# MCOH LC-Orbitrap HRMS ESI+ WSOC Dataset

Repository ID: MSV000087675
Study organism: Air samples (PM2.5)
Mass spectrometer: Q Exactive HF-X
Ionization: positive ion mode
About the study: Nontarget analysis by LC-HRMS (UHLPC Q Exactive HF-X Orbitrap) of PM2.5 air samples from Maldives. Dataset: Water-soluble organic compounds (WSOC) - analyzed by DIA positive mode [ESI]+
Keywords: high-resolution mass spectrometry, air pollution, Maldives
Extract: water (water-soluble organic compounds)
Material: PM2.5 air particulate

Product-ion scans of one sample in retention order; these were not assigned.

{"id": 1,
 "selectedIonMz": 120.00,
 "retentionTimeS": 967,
 "Mz": [53.0389, 55.0545, 58.0653, 59.0494, 59.0732, 65.0387, 67.0543, 79.0590, 81.0772, 91.0593, 93.0741, 95.0534, 105.0710, 118.0862],
 "int": [288, 659, 464, 502, 385, 477, 646, 556, 426, 1000, 277, 300, 418, 312]}

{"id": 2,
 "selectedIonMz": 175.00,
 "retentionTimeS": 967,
 "Mz": [55.0545, 57.0701, 65.0387, 67.0543, 79.0590, 81.0772, 91.0593, 93.0741, 95.0534, 95.0898, 105.0710, 107.0867, 115.0542, 119.0855],
 "int": [479, 479, 606, 431, 445, 591, 1000, 453, 480, 589, 586, 482, 531, 547]}

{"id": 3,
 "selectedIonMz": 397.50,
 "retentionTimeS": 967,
 "Mz": [55.0545, 57.0701, 59.0494, 59.0606, 67.0543, 79.0590, 81.0772, 87.0499, 91.0593, 95.0897, 103.0776, 105.0710, 119.0855, 249.1846],
 "int": [107, 82, 158, 1000, 86, 102, 123, 72, 141, 74, 894, 82, 98, 78]}

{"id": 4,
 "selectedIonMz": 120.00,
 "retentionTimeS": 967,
 "Mz": [51.0233, 53.0389, 55.0545, 58.0653, 59.0494, 59.0732, 65.0387, 67.0543, 79.0590, 81.0772, 91.0593, 95.0534, 105.0710, 118.0862],
 "int": [234, 244, 589, 429, 345, 308, 417, 601, 479, 341, 1000, 243, 337, 247]}

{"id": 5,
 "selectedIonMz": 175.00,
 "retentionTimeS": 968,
 "Mz": [55.0545, 57.0701, 65.0387, 67.0543, 79.0590, 81.0772, 91.0593, 93.0741, 95.0534, 95.0898, 105.0711, 107.0867, 115.0542, 119.0855],
 "int": [535, 501, 640, 431, 511, 599, 1000, 498, 482, 595, 607, 546, 564, 593]}

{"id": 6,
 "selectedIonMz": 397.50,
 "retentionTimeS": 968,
 "Mz": [55.0545, 57.0701, 59.0494, 59.0606, 67.0543, 69.0699, 79.0590, 81.0772, 91.0594, 95.0898, 103.0776, 105.0710, 119.0855, 249.1847],
 "int": [106, 77, 134, 1000, 102, 57, 99, 115, 154, 70, 647, 88, 104, 61]}

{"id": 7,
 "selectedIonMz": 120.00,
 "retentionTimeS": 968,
 "Mz": [51.0233, 53.0389, 55.0545, 58.0653, 59.0494, 59.0732, 65.0387, 67.0543, 79.0590, 81.0772, 91.0593, 95.0534, 105.0710, 118.0862],
 "int": [235, 236, 602, 475, 448, 328, 423, 581, 502, 369, 1000, 254, 314, 294]}

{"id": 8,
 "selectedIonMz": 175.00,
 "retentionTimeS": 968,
 "Mz": [55.0545, 57.0701, 65.0387, 67.0543, 69.0699, 79.0590, 81.0772, 91.0593, 93.0741, 95.0898, 105.0710, 107.0867, 115.0541, 119.0855],
 "int": [668, 519, 637, 525, 580, 565, 723, 1000, 581, 697, 640, 667, 506, 589]}

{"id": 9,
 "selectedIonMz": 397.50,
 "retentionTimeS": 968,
 "Mz": [55.0545, 57.0701, 59.0606, 67.0543, 69.0699, 79.0590, 81.0772, 91.0594, 93.0741, 95.0898, 103.0777, 105.0711, 109.1012, 119.0855],
 "int": [100, 63, 1000, 95, 51, 96, 107, 139, 48, 70, 452, 78, 48, 100]}

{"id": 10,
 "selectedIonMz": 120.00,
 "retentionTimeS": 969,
 "Mz": [55.0545, 58.0653, 59.0493, 59.0732, 60.0446, 65.0387, 67.0543, 79.0590, 81.0772, 91.0593, 95.0534, 100.0790, 105.0710, 118.0862],
 "int": [534, 387, 457, 319, 223, 414, 536, 445, 325, 1000, 243, 227, 323, 261]}

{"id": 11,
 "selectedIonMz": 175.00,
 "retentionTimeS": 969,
 "Mz": [55.0545, 65.0387, 67.0543, 69.0699, 79.0590, 81.0772, 83.0930, 91.0593, 93.0741, 95.0898, 105.0710, 107.0867, 115.0542, 119.0855],
 "int": [800, 647, 506, 602, 598, 790, 522, 1000, 654, 730, 642, 716, 513, 580]}

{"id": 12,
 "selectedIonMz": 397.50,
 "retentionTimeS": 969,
 "Mz": [55.0545, 57.0701, 59.0606, 67.0543, 69.0699, 79.0590, 81.0772, 91.0594, 95.0898, 103.0777, 105.0711, 109.1012, 119.0855, 327.0777],
 "int": [87, 58, 1000, 86, 53, 87, 92, 136, 70, 348, 70, 49, 92, 81]}
